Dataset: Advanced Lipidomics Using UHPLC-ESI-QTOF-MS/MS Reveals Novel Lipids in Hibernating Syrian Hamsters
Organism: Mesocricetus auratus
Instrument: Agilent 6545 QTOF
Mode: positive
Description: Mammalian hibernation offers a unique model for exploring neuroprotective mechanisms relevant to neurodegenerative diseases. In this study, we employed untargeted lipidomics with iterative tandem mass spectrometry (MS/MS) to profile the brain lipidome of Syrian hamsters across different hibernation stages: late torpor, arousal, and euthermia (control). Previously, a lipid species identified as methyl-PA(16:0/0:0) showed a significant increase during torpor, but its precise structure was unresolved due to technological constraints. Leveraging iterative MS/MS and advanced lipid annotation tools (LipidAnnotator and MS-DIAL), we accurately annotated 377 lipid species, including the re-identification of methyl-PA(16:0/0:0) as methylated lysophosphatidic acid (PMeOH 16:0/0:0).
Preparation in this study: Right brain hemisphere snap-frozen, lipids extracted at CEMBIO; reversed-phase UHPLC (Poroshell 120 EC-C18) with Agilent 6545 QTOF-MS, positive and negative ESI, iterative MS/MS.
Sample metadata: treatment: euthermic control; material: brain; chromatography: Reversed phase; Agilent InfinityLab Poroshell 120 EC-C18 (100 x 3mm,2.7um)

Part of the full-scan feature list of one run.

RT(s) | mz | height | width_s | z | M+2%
101 | 374.325 | 7.7e2 | 14 | - | -
102 | 666.396 | 1.3e3 | 6 | - | -
102 | 546.282 | 8.9e2 | 4 | - | -
102 | 339.289 | 8.1e2 | 7 | - | -
103 | 371.327 | 3.0e3 | 5 | - | -
103 | 397.293 | 1.2e3 | 8 | - | -
103 | 429.379 | 1.2e3 | 7 | - | -
103 | 652.382 | 1.2e3 | 4 | - | -
103 | 539.275 | 9.4e2 | 4 | - | -
104 | 395.277 | 3.6e3 | 7 | 1 | -
104 | 373.295 | 2.4e3 | 8 | 1 | -
104 | 150.113 | 2.2e3 | 210 | - | -
104 | 281.248 | 1.4e3 | 8 | - | -
104 | 333.335 | 1.0e3 | 4 | - | -
104 | 368.277 | 7.6e2 | 26 | - | -
104 | 347.257 | 7.3e2 | 6 | - | -
105 | 164.930 | 3.6e3 | 91 | - | -
105 | 142.948 | 1.2e3 | 64 | - | -
105 | 412.305 | 1.1e3 | 7 | - | -
105 | 441.788 | 9.9e2 | 7 | - | -
106 | 114.092 | 3.7e3 | 367 | - | -
107 | 543.343 | 2.2e3 | 6 | - | -
107 | 416.337 | 2.1e3 | 5 | 1 | -
107 | 442.338 | 2.1e3 | 70 | 1 | -
107 | 433.305 | 1.8e3 | 15 | - | -
107 | 383.328 | 1.0e3 | 15 | - | -
108 | 491.384 | 3.1e3 | 4 | 1 | -
108 | 468.308 | 1.7e3 | 5 | - | -
108 | 392.280 | 1.5e3 | 5 | - | -
108 | 455.313 | 1.2e3 | 4 | - | -
108 | 415.321 | 1.1e3 | 8 | - | -
108 | 133.084 | 6.9e2 | 21 | - | -
109 | 398.313 | 4.3e3 | 441 | - | -
109 | 618.337 | 1.0e3 | 5 | - | -
109 | 262.981 | 7.8e2 | 9 | - | -
110 | 417.277 | 8.2e2 | 4 | - | -
110 | 325.232 | 7.8e2 | 40 | - | -
111 | 223.116 | 5.5e3 | 162 | - | -
111 | 433.331 | 1.6e3 | 6 | 1 | -
111 | 254.138 | 1.3e3 | 117 | - | -
111 | 503.382 | 8.1e2 | 5 | - | -
112 | 632.353 | 1.2e3 | 4 | - | -
112 | 267.232 | 1.2e3 | 18 | - | -
112 | 473.324 | 8.9e2 | 4 | - | -
112 | 428.381 | 6.9e2 | 27 | - | -
113 | 288.290 | 5.6e3 | 6 | 1 | -
113 | 517.400 | 1.8e3 | 4 | 1 | -
113 | 268.915 | 7.6e2 | 43 | - | -
113 | 441.334 | 7.0e2 | 12 | - | -
114 | 186.912 | 2.4e3 | 82 | - | -
114 | 401.298 | 7.8e2 | 28 | - | -
115 | 419.301 | 3.8e3 | 5 | 1 | -
115 | 477.354 | 2.7e3 | 5 | 1 | -
115 | 298.274 | 2.4e3 | 6 | 1 | -
115 | 652.416 | 1.7e3 | 5 | 1 | -
115 | 400.343 | 1.2e3 | 9 | - | -
115 | 135.044 | 1.1e3 | 147 | - | -
115 | 280.263 | 9.3e2 | 5 | - | -
115 | 395.302 | 8.2e2 | 12 | - | -
116 | 128.107 | 6.5e3 | 387 | - | -
116 | 472.342 | 1.4e3 | 4 | 1 | -
116 | 364.251 | 1.2e3 | 5 | - | -
117 | 568.338 | 5.9e3 | 5 | 1 | 8
117 | 258.279 | 9.1e2 | 7 | - | -
118 | 622.371 | 1.5e3 | 7 | 1 | -
118 | 516.306 | 9.3e2 | 8 | - | -
118 | 206.916 | 8.7e2 | 131 | - | -
118 | 228.900 | 6.9e2 | 66 | - | -
119 | 554.309 | 3.9e3 | 5 | - | -
119 | 228.179 | 1.5e3 | 168 | - | -
119 | 279.093 | 1.2e3 | 120 | - | -
119 | 344.280 | 1.2e3 | 4 | - | -
119 | 576.291 | 8.6e2 | 4 | - | -
120 | 638.402 | 2.2e3 | 5 | 1 | -
121 | 390.321 | 3.2e3 | 6 | - | -
121 | 395.277 | 2.9e3 | 6 | - | -
121 | 636.387 | 2.8e3 | 6 | 1 | -
121 | 442.338 | 2.4e3 | 131 | - | -
121 | 373.295 | 2.1e3 | 6 | - | -
121 | 457.322 | 8.1e2 | 29 | - | -
122 | 555.294 | 1.9e3 | 4 | - | -
122 | 397.293 | 8.6e2 | 5 | - | -
123 | 548.274 | 3.0e3 | 5 | 1 | -
123 | 452.277 | 2.8e3 | 6 | 1 | -
123 | 570.257 | 1.3e3 | 5 | - | -
123 | 157.975 | 7.4e2 | 16 | - | -
124 | 666.433 | 2.1e3 | 6 | 1 | -
124 | 258.181 | 1.1e3 | 169 | - | -
124 | 445.318 | 1.0e3 | 5 | - | -
125 | 149.023 | 4.2e3 | 5 | - | -
125 | 491.384 | 2.6e3 | 6 | - | -
125 | 492.387 | 1.6e3 | 4 | - | -
125 | 420.214 | 1.2e3 | 4 | - | -
125 | 415.320 | 1.0e3 | 8 | - | -
125 | 498.282 | 9.1e2 | 5 | - | -
125 | 737.348 | 8.3e2 | 4 | - | -
126 | 652.417 | 3.3e3 | 5 | 1 | -
126 | 590.321 | 2.5e3 | 4 | 1 | -
126 | 715.366 | 1.5e3 | 5 | 1 | -
126 | 390.267 | 1.2e3 | 7 | - | -
